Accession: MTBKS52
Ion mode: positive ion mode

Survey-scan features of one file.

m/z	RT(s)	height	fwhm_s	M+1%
139.992	560	2.7e1	15	-
143.959	561	1.7e1	4	-
111.520	561	1.7e1	11	-
153.976	563	1.0e1	5	-
258.895	564	1.3e1	4	-
186.956	564	4.3e1	3	-
241.893	564	1.5e1	6	-
158.004	565	1.0e1	3	-
141.964	566	3.5e1	4	-
154.990	566	1.7e1	4	-
171.994	566	1.4e1	12	-
112.518	566	1.0e1	6	-
113.014	568	1.6e1	11	-
186.959	569	4.8e1	8	-
241.886	570	1.8e1	6	-
337.273	570	1.5e1	4	-
169.979	570	1.4e1	6	-
143.964	570	1.6e1	8	-
141.961	571	4.0e1	7	-
171.990	571	1.3e1	9	-
111.519	572	1.8e1	15	-
182.984	572	1.3e1	5	-
159.965	573	1.4e1	10	-
258.888	573	1.3e1	7	-
100.508	574	2.4e1	33	-
111.985	574	2.2e1	12	-
184.986	575	2.0e1	12	-
186.960	575	4.4e1	14	-
130.966	575	4.2e1	7	-
110.018	576	3.1e1	44	-
236.943	576	1.0e1	5	-
111.983	577	1.8e1	4	-
143.964	577	1.4e1	5	-
184.990	578	1.6e1	4	-
140.997	579	1.4e1	5	-
128.953	580	5.2e1	70	-
139.992	581	2.2e1	5	-
112.960	582	1.4e1	7	-
111.987	583	2.4e1	4	-
115.965	583	2.4e1	26	-
111.519	583	1.9e1	6	-
143.961	584	1.7e1	9	-
130.967	586	4.1e1	9	-
241.888	588	2.1e1	10	-
111.522	588	1.7e1	4	-
112.517	588	1.3e1	10	-
101.071	589	1.0e1	5	-
130.968	589	4.8e1	29	-
258.890	589	1.1e1	4	-
100.014	589	9.1e0	7	-
156.990	590	1.0e1	8	-
141.961	591	4.6e1	37	-
112.966	592	1.3e1	6	-
140.998	592	1.0e1	14	-
183.083	593	4.2e1	4	-
111.519	593	1.7e1	7	-
182.987	593	1.1e1	6	-
159.967	595	1.5e1	4	-
112.519	598	1.0e1	9	-
243.884	598	1.0e1	5	-
184.987	598	1.8e1	16	-
154.994	600	1.9e1	4	-
158.004	600	9.1e0	6	-
169.978	601	1.4e1	4	-
112.516	601	1.0e1	5	-
143.961	601	1.6e1	6	-
182.985	602	2.1e1	4	-
112.962	603	1.4e1	5	-
139.989	605	3.2e1	22	-
446.254	605	2.1e1	6	-
437.199	605	2.3e1	3	-
258.889	606	1.3e1	5	-
241.889	606	1.8e1	12	-
145.934	607	1.3e1	4	-
111.521	607	2.0e1	9	-
112.958	607	1.2e1	5	-
169.978	608	1.6e1	4	-
159.966	609	1.3e1	12	-
111.988	609	1.3e1	6	-
115.964	610	2.9e1	10	-
141.001	610	1.0e1	6	-
139.993	611	3.0e1	3	-
154.991	611	2.4e1	10	-
112.518	611	1.2e1	5	-
143.960	611	1.9e1	7	-
111.518	611	1.6e1	5	-
140.997	615	1.7e1	5	-
112.516	615	1.5e1	4	-
165.988	615	9.1e0	5	-
346.297	616	4.2e1	5	-
338.248	617	2.5e1	5	-
404.335	618	4.9e1	8	-
360.311	618	3.7e1	10	-
139.991	618	2.4e1	5	-
135.118	618	1.8e1	7	-
171.994	618	1.2e1	5	-
715.340	618	9.1e0	3	-
829.236	618	9.1e0	4	-
100.508	619	2.6e1	39	-
515.323	620	3.8e1	4	-
336.257	620	1.7e1	6	-
1376.725	620	1.4e1	4	-
734.297	620	1.3e1	5	-
112.519	620	1.2e1	7	-
831.216	620	9.1e0	5	-
368.144	620	5.0e1	7	37
569.247	620	4.1e1	2	-
130.971	620	3.5e1	4	-
707.329	620	3.0e1	5	-
516.313	620	1.4e1	6	-
279.233	620	1.1e1	5	-
814.224	620	9.1e0	4	-
705.838	621	4.9e1	5	48
571.242	621	3.5e1	6	-
243.210	621	3.1e1	3	-
779.292	621	2.4e1	3	-
708.406	621	2.1e1	4	-
115.964	621	1.9e1	4	-
728.303	621	1.9e1	4	-
673.318	621	1.6e1	6	-
405.343	621	1.5e1	11	-
679.377	621	1.2e1	3	-
269.176	621	1.1e1	5	-
781.282	621	1.1e1	3	-
1042.520	621	9.1e0	4	-
365.647	621	1.3e1	7	-
341.268	622	1.2e1	6	-
111.985	623	1.9e1	9	-
143.963	624	1.6e1	8	-
477.283	625	3.9e1	6	-
117.963	625	9.8e0	5	-
112.517	626	1.4e1	18	-
258.892	626	9.1e0	6	-
143.960	626	1.7e1	2	-
110.018	627	3.9e1	68	-
169.980	627	1.7e1	5	-
112.958	627	1.3e1	5	-
171.996	627	1.0e1	3	-
142.990	627	1.1e1	3	-
139.990	628	3.4e1	12	-
223.988	628	1.0e1	5	-
521.279	629	2.2e1	5	-
240.100	630	1.0e1	3	-
141.962	631	4.0e1	13	-
492.271	631	3.1e1	6	-
140.993	631	1.1e1	7	-
111.520	632	2.0e1	18	-
115.967	632	2.1e1	11	-
111.518	633	2.2e1	4	-
154.986	633	1.5e1	5	-
471.086	633	1.1e1	3	-
359.239	633	9.1e0	4	-
480.303	634	1.1e1	6	-
293.222	634	1.0e1	4	-
368.147	635	4.5e1	3	43
366.147	635	3.4e1	6	41
286.123	635	1.5e1	5	-
156.994	635	1.0e1	4	-
143.960	635	1.8e1	8	-
479.308	635	1.1e1	5	-
733.294	636	2.9e1	6	-
673.310	636	2.6e1	4	-
633.280	636	1.9e1	4	-
111.983	636	1.2e1	5	-
1353.748	636	1.6e1	3	-
722.446	636	1.0e1	4	-
677.371	637	4.2e1	4	-
368.143	637	4.2e1	4	-
1375.726	637	2.9e1	5	-
336.258	637	2.6e1	2	-
571.236	637	2.5e1	7	-
309.210	637	2.1e1	3	-
593.251	637	1.9e1	3	-
269.171	637	1.2e1	4	-
358.653	637	1.0e1	5	-
569.248	637	2.6e1	6	-
595.282	637	2.4e1	5	-
285.118	637	1.9e1	4	-
615.323	637	9.1e0	4	-
114.971	638	9.5e0	6	-
154.993	638	2.3e1	2	-
100.015	638	1.2e1	6	-
140.997	638	1.2e1	5	-
139.989	640	3.4e1	32	-
458.277	640	1.2e1	3	-
130.969	642	3.7e1	27	-
143.960	642	2.4e1	4	-
182.978	642	1.9e1	4	-
140.993	642	1.1e1	3	-
156.988	643	1.7e1	6	-
111.982	644	1.7e1	5	-
492.273	644	2.3e1	6	-
540.314	644	1.9e1	4	-
115.969	645	2.5e1	4	-
452.239	645	2.0e1	6	-
113.015	645	1.7e1	3	-
184.991	646	3.2e1	4	-
111.519	647	2.3e1	15	-
143.964	647	2.0e1	4	-
141.957	647	4.0e1	5	-
111.987	648	1.1e1	4	-
186.960	649	3.6e1	12	-
115.969	649	1.7e1	3	-
154.992	650	1.7e1	5	-
241.886	650	1.8e1	11	-
113.017	650	1.5e1	5	-
184.985	651	2.3e1	4	-
140.997	651	1.3e1	4	-
112.517	651	1.6e1	11	-
156.978	651	1.1e1	4	-
111.985	652	1.2e1	5	-
139.992	653	3.3e1	13	-
100.013	653	1.1e1	7	-
130.965	654	2.6e1	6	-
100.509	657	3.0e1	45	-
184.989	657	2.5e1	7	-
128.953	658	3.2e1	10	-
258.891	658	1.5e1	3	-
577.284	660	2.4e1	6	-
141.962	660	4.8e1	24	-
577.276	660	2.5e1	6	-
775.434	661	1.9e1	4	47
145.953	661	1.0e1	5	-
117.959	662	1.3e1	6	-
130.970	664	2.7e1	6	-
184.988	664	2.6e1	4	-
701.374	664	2.4e1	3	-
241.887	664	1.6e1	5	-
112.517	665	1.4e1	6	-
243.888	665	9.1e0	6	-
661.383	665	1.6e1	4	-
355.284	666	1.9e1	6	-
368.149	666	1.3e1	3	38
169.979	666	1.1e1	6	-
100.014	666	1.0e1	3	-
528.244	667	1.6e1	4	-
154.991	667	2.8e1	6	-
258.898	667	9.1e0	3	-
128.953	668	2.8e1	7	-
101.070	668	9.7e0	8	-
141.987	668	1.4e1	5	-
487.249	669	4.7e1	5	-
527.242	669	4.7e1	7	-
139.989	669	3.9e1	19	-
559.165	669	1.2e1	5	-
117.965	669	1.0e1	3	-
469.236	670	1.9e1	6	-
505.262	670	4.1e1	7	-
143.963	671	1.8e1	10	-
128.954	672	2.9e1	14	-
366.378	672	1.4e1	17	-
480.300	672	2.3e1	5	-
500.276	673	2.2e1	6	-
338.283	673	1.3e1	4	-
102.030	673	9.4e0	2	-
165.988	674	1.2e1	8	-
130.969	674	2.8e1	14	-
412.208	675	2.4e1	5	-
115.966	675	2.4e1	27	-
542.328	676	5.2e1	5	-
241.890	676	1.7e1	6	-
113.014	676	1.6e1	14	-
353.266	676	1.2e1	3	-
452.240	676	5.0e1	3	-
619.261	676	2.8e1	4	-
453.258	676	1.2e1	5	-
287.628	677	1.5e1	4	-
186.964	677	2.9e1	7	-
412.218	677	2.5e1	3	-
101.072	677	9.9e0	7	-
223.990	678	1.0e1	6	-
633.206	678	5.2e1	8	-
636.202	678	2.7e1	7	-
632.206	679	4.6e1	7	-
141.960	679	4.2e1	14	-
366.370	679	1.2e1	5	-
561.268	679	3.8e1	6	34
535.209	679	1.5e1	4	-
169.978	679	1.0e1	4	-
406.194	680	9.1e0	5	-
539.299	680	1.5e1	5	-
261.225	681	4.7e1	5	-
532.350	681	3.6e1	6	-
573.250	681	1.1e1	4	-
286.124	681	9.1e0	7	-
335.262	682	4.3e1	6	31
511.270	682	2.1e1	4	-
143.962	682	1.9e1	5	-
243.213	682	1.6e1	4	-
702.380	682	1.6e1	4	-
544.265	682	1.1e1	7	-
115.966	683	2.8e1	6	-
263.241	683	1.6e1	4	-
702.389	683	1.3e1	3	-
515.330	683	1.1e1	5	-
732.294	683	1.8e1	4	-
111.986	683	1.4e1	3	-
117.960	683	1.0e1	4	-
182.975	684	1.7e1	6	-
482.330	684	4.5e1	5	-
337.277	684	2.9e1	7	-
100.508	685	3.8e1	20	-
112.517	686	2.1e1	4	-
139.992	688	3.6e1	7	-
143.959	688	2.0e1	4	-
111.982	688	1.4e1	7	-
140.963	688	1.0e1	4	-
130.967	689	2.5e1	9	-
558.163	689	1.5e1	7	-
528.238	689	1.1e1	3	-
460.284	689	3.3e1	3	-
334.248	689	1.3e1	4	-
117.965	689	9.1e0	4	-
500.278	690	2.5e1	4	-
113.016	690	1.8e1	8	-
507.275	690	3.6e1	4	-
489.253	690	3.0e1	4	-
529.260	691	4.3e1	7	-
507.269	691	4.2e1	4	-
128.954	691	2.9e1	5	-
115.964	691	2.2e1	9	-
619.256	691	2.2e1	4	-
182.977	691	2.2e1	4	-
287.631	692	2.7e1	5	-
543.322	692	1.6e1	4	-
412.212	692	3.2e1	4	-
288.630	692	2.5e1	4	-
101.069	692	1.1e1	7	-
139.988	693	3.5e1	8	-
632.207	694	1.2e1	4	-
184.989	694	2.9e1	24	-
128.953	695	2.4e1	5	-
405.273	695	2.1e1	3	-
637.203	695	1.8e1	3	-
313.908	695	1.0e1	4	-
544.771	695	9.5e0	3	-
568.232	696	4.2e1	4	-
635.200	696	3.6e1	4	-
286.120	696	1.9e1	3	-
478.301	696	1.5e1	3	-
569.236	696	3.8e1	4	-
561.276	696	1.5e1	2	-
543.275	697	3.0e1	3	-
243.213	697	1.6e1	5	-
511.247	697	1.4e1	5	-
543.791	697	1.4e1	5	-
154.990	697	1.4e1	7	-
287.122	697	1.3e1	4	-
497.315	697	3.6e1	4	-
111.520	697	3.5e1	22	-
568.242	697	3.4e1	5	-
601.262	697	1.6e1	6	-
182.976	698	2.2e1	5	-
366.370	698	1.0e1	6	-
130.970	699	1.7e1	6	-
169.977	700	1.0e1	4	-
653.228	701	1.2e1	4	-
597.304	702	4.1e1	7	-
619.295	702	2.9e1	5	-
620.285	702	1.6e1	5	-
598.315	702	1.4e1	6	-
117.963	702	1.3e1	8	-
366.377	703	1.8e1	4	-
580.309	703	1.4e1	5	-
651.232	703	1.0e1	4	-
130.965	704	1.9e1	4	-
241.891	704	1.4e1	2	-
335.263	704	9.1e0	3	-
140.996	704	1.9e1	9	-
141.959	705	3.6e1	9	-
241.886	707	1.2e1	4	-
100.011	707	1.1e1	10	-
110.519	707	1.0e1	4	-
523.284	707	1.9e1	5	-
520.343	707	1.4e1	6	-
454.288	708	2.3e1	6	-
128.952	709	2.7e1	5	-
165.989	709	1.4e1	4	-
184.988	710	3.2e1	8	-
138.984	710	1.3e1	5	-
142.988	710	1.1e1	6	-
140.996	710	2.0e1	5	-
130.970	710	1.8e1	8	-
182.980	710	1.7e1	3	-
101.067	710	9.1e0	4	-
110.018	712	3.5e1	26	-
497.340	712	3.1e1	4	-
529.257	713	1.3e1	2	-
137.971	713	9.1e0	6	-
140.956	713	1.0e1	9	-
169.979	713	9.1e0	4	-
113.967	714	3.7e1	8	-
141.984	714	2.7e1	4	-
241.887	714	1.5e1	5	-
507.274	714	2.8e1	5	29
182.962	714	1.6e1	4	-
100.014	714	1.5e1	4	-
489.266	715	4.6e1	6	-
529.245	715	2.2e1	4	-
141.000	715	1.5e1	3	-
